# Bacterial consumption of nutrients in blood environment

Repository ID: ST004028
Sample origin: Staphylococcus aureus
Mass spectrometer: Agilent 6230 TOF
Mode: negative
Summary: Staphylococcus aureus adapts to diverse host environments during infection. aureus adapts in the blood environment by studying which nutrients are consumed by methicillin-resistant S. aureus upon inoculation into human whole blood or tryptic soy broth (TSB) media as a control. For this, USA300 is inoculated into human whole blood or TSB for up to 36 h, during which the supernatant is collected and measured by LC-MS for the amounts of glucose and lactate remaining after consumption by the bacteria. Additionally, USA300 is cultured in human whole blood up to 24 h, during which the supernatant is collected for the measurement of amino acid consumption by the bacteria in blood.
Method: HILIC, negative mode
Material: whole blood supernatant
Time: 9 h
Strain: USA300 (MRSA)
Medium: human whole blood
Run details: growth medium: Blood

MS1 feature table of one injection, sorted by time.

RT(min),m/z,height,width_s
17.69,1037.990,8.9e3,8
17.69,486.869,8.4e3,15
17.69,294.946,7.6e3,8
17.71,211.959,9.4e3,13
17.71,506.863,8.1e3,23
17.71,432.871,6.8e3,6
17.71,512.824,6.2e3,14
17.71,217.020,6.0e3,50
17.72,231.957,6.7e3,15
17.74,454.853,6.9e3,8
17.76,294.896,7.4e3,7
17.77,289.942,9.1e3,26
17.77,374.902,6.5e3,9
17.79,1021.622,1.2e4,7
17.79,354.919,8.1e3,19
17.79,362.934,8.1e3,11
17.79,137.007,7.3e3,63
17.79,276.923,6.6e3,39
17.79,528.841,6.0e3,39
17.81,250.963,1.3e4,141
17.81,489.887,6.4e3,11
17.82,196.947,1.2e4,10
17.82,258.921,8.9e3,84
17.82,484.875,7.6e3,31
17.82,456.872,6.7e3,31
17.82,530.827,6.5e3,42
17.82,258.039,6.2e3,113
17.86,322.921,7.3e3,6
17.87,209.956,1.8e4,15
17.87,281.005,1.1e4,58
17.87,236.948,7.4e3,32
17.87,360.885,7.0e3,45
17.87,424.886,6.7e3,32
17.89,395.916,7.0e3,132
17.89,464.847,6.9e3,62
17.89,460.872,6.6e3,11
17.91,1037.993,1.0e4,14
17.91,98.965,8.5e3,10
17.91,446.874,6.6e3,39
17.92,284.941,8.1e3,29
17.94,90.131,1.6e4,23
17.94,444.882,7.2e3,10
17.94,322.924,6.3e3,7
17.97,444.891,7.5e3,6
17.99,438.879,9.9e3,194
17.99,196.945,9.5e3,8
17.99,374.907,7.7e3,15
17.99,352.909,7.2e3,21
17.99,252.937,7.2e3,7
17.99,522.827,7.0e3,8
17.99,443.900,5.8e3,30
18.01,289.942,9.1e3,33
18.01,506.861,7.6e3,13
18.02,196.952,9.8e3,20
18.02,281.941,9.1e3,23
18.02,486.868,7.0e3,20
18.02,221.957,6.7e3,97
18.04,388.885,8.3e3,23
18.06,362.881,1.7e4,14
18.06,368.899,1.2e4,96
18.06,414.889,8.8e3,11
18.06,490.871,7.8e3,34
18.07,175.964,7.9e3,32
18.11,90.132,1.5e4,8
18.11,211.957,9.5e3,61
18.11,500.853,6.9e3,191
18.11,159.060,5.9e3,31
18.12,582.836,5.9e3,11
18.14,322.921,7.3e3,21
18.14,460.867,7.0e3,74
18.16,116.955,6.7e3,32
18.16,489.879,6.0e3,10
18.17,440.880,9.1e3,76
18.17,206.960,6.5e3,9
18.21,317.940,7.5e3,70
18.21,175.963,7.3e3,20
18.21,530.833,5.9e3,25
18.22,482.855,6.6e3,17
18.22,498.839,6.5e3,39
18.22,534.852,5.8e3,6
18.24,294.896,7.8e3,22
18.24,505.879,6.1e3,41
18.24,236.945,6.0e3,8
18.26,234.917,8.9e3,166
18.26,468.865,5.8e3,30
18.27,444.887,8.1e3,14
18.27,284.947,6.6e3,14
18.27,454.857,6.4e3,38
18.31,374.905,6.5e3,15
18.32,281.940,9.1e3,42
18.32,308.920,8.5e3,9
18.32,470.867,7.4e3,60
18.36,506.863,8.3e3,14
18.36,474.869,6.0e3,10
18.37,436.873,6.5e3,16
18.39,354.919,7.6e3,10
18.39,486.862,6.8e3,10
18.39,422.860,6.0e3,10
18.41,157.007,9.8e3,332
18.41,444.890,8.3e3,28
18.41,352.914,7.9e3,39
18.44,128.970,1.4e4,14
18.44,289.939,8.8e3,17
18.44,388.886,8.4e3,49
18.44,490.875,8.4e3,31
18.44,532.834,7.0e3,55
18.44,360.885,6.6e3,30
18.46,374.906,6.9e3,26
18.46,195.939,6.8e3,25
18.46,460.862,6.5e3,10
18.47,362.933,8.4e3,15
18.47,518.826,6.0e3,16
18.49,440.879,9.0e3,56
18.49,462.851,6.7e3,67
18.49,544.838,6.0e3,18
18.52,489.888,7.3e3,46
18.54,362.882,1.5e4,15
18.54,240.931,1.2e4,156
18.54,284.941,7.6e3,9
18.54,231.955,6.5e3,50
18.56,175.968,6.9e3,6
18.57,424.888,6.4e3,33
18.57,400.897,6.1e3,20
18.61,318.934,7.8e3,63
18.62,290.932,9.4e3,22
18.64,456.872,6.8e3,16
18.64,195.935,6.4e3,13
18.66,436.873,6.8e3,8
18.66,482.857,6.3e3,20
18.66,544.832,6.3e3,63
18.67,290.935,1.0e4,27
18.67,289.943,9.3e3,19
18.67,177.946,6.6e3,25
18.67,221.955,6.4e3,18
18.69,362.887,1.5e4,27
18.69,434.868,5.8e3,42
18.72,508.855,6.9e3,34
18.72,338.901,6.8e3,120
18.74,436.878,7.2e3,8
18.74,222.953,5.8e3,7
18.76,212.958,1.1e4,8
18.76,211.960,9.2e3,10
18.76,306.924,8.6e3,36
18.76,175.964,7.3e3,15
18.77,190.932,7.4e3,66
18.77,460.867,6.9e3,44
18.79,284.944,7.2e3,10
18.79,252.932,5.9e3,7
18.81,294.896,8.5e3,37
18.82,362.881,1.4e4,13
18.82,308.923,9.0e3,66
18.84,514.841,6.6e3,25
18.86,312.906,8.5e3,78
18.86,466.874,8.0e3,11
18.86,276.925,7.5e3,76
18.87,432.867,6.9e3,10
18.89,198.965,9.1e3,78
18.89,258.919,8.7e3,19
18.89,454.860,7.4e3,53
18.89,436.877,7.2e3,13
18.89,462.850,6.6e3,58
18.89,236.951,6.1e3,11
18.91,300.911,1.6e4,314
18.91,489.886,7.9e3,72
18.91,290.998,5.8e3,36
18.96,289.941,9.5e3,9
18.96,374.906,8.4e3,25
18.96,216.021,7.8e3,115
18.96,524.829,6.9e3,40
18.96,450.857,6.0e3,98
18.97,422.861,6.2e3,15
18.99,175.965,7.1e3,23
19.01,212.956,1.3e4,89
19.01,474.877,7.6e3,63
19.01,396.908,7.4e3,92
19.01,484.873,7.1e3,85
19.01,482.861,6.4e3,8
19.01,221.957,5.9e3,7
19.02,464.847,6.5e3,142
19.04,424.894,6.1e3,19
19.06,209.958,2.0e4,38
19.06,90.134,1.5e4,14
19.06,294.946,8.2e3,59
19.06,448.861,6.5e3,41
19.07,498.840,6.1e3,26
19.07,482.855,6.0e3,27
19.09,212.959,1.3e4,8
19.09,446.876,7.5e3,46
19.11,111.865,1.3e4,24
19.11,116.955,7.2e3,54
19.11,474.882,6.7e3,21
19.11,291.001,6.5e3,14
19.11,231.955,6.3e3,47
19.11,534.848,5.8e3,11
19.12,290.931,9.4e3,19
19.12,211.952,8.5e3,8
19.12,352.914,7.7e3,8
19.12,335.927,6.9e3,31
19.14,317.940,7.5e3,56
19.17,205.960,7.8e3,60
